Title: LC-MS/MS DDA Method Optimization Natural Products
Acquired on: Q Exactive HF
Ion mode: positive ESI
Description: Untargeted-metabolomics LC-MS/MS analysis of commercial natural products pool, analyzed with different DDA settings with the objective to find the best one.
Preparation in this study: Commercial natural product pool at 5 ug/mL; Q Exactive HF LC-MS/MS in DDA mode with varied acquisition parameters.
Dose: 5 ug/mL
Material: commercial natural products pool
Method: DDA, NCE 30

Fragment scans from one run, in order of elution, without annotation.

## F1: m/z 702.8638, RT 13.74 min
226.951(100.00); 158.964(32.01); 90.977(15.42)

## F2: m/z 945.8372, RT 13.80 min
265.962(100.00); 226.952(97.07); 158.964(14.16); 303.340(13.67); 129.988(9.48); 197.975(8.54); 90.977(8.33); 362.924(6.30); 152.113(4.62); 373.864(4.35); 401.943(4.30); 338.673(3.94); 267.085(3.62); 333.948(3.24)

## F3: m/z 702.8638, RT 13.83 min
226.952(100.00); 158.964(30.47); 90.977(14.73)

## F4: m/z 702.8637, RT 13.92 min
226.951(100.00); 158.964(32.71); 90.977(15.21)

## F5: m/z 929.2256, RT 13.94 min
929.224(100.00); 226.952(26.20); 317.902(15.16); 158.964(11.55); 90.977(7.01); 220.851(6.85); 220.874(5.91); 198.162(5.26); 216.922(4.65); 338.739(4.15); 362.927(3.67); 833.942(3.58); 169.218(3.35); 474.797(3.19); 83.872(3.10); 65.013(2.99)

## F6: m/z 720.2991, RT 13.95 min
226.951(100.00); 242.925(59.03); 158.964(41.97); 244.924(36.84); 90.977(29.54); 106.951(27.73); 174.938(22.69); 219.878(16.05); 176.936(13.99); 108.949(13.02); 227.955(12.56); 243.930(11.36); 660.271(10.50); 720.294(9.45); 688.273(8.70); 628.249(7.15); 107.967(6.56); 618.222(5.76); 443.072(5.19); 64.978(5.05)

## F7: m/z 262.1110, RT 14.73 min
239.095(100.00); 91.058(22.20); 73.048(18.54); 221.085(18.07); 240.908(9.38); 238.127(8.36); 239.917(8.31); 242.730(7.09); 238.276(7.08); 240.069(6.11); 233.798(5.57); 241.881(5.22); 240.885(4.58); 182.121(3.85); 73.051(3.32)

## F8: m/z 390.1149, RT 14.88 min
283.030(100.00); 285.045(64.94); 301.042(8.47); 285.358(8.40); 280.728(6.92); 282.720(6.63); 284.299(6.59); 269.018(6.45); 379.762(6.38); 247.743(6.04); 256.962(5.82); 279.696(5.45); 190.098(5.00)

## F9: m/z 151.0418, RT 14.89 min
151.042(100.00); 95.086(93.62); 68.033(78.12); 67.030(62.10); 69.058(54.82); 109.101(52.67); 81.071(52.03); 123.080(45.94); 109.065(39.87); 127.152(27.39); 69.071(27.28); 81.951(24.65); 66.987(23.96)

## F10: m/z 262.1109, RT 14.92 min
239.095(100.00); 91.058(25.17); 221.084(20.03); 73.047(16.19); 239.067(3.08)

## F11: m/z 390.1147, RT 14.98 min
283.031(100.00); 285.046(60.99); 219.978(11.46); 301.045(6.70); 364.323(4.70); 267.037(4.45); 343.988(4.37); 153.908(3.97); 158.854(3.91); 189.162(3.84); 92.885(3.80); 90.912(3.49)

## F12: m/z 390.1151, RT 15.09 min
283.030(100.00); 285.046(56.10); 280.733(14.56); 285.354(11.63); 281.781(10.50); 287.724(9.64); 284.288(8.53); 273.997(6.90); 276.223(6.63); 208.224(5.93)
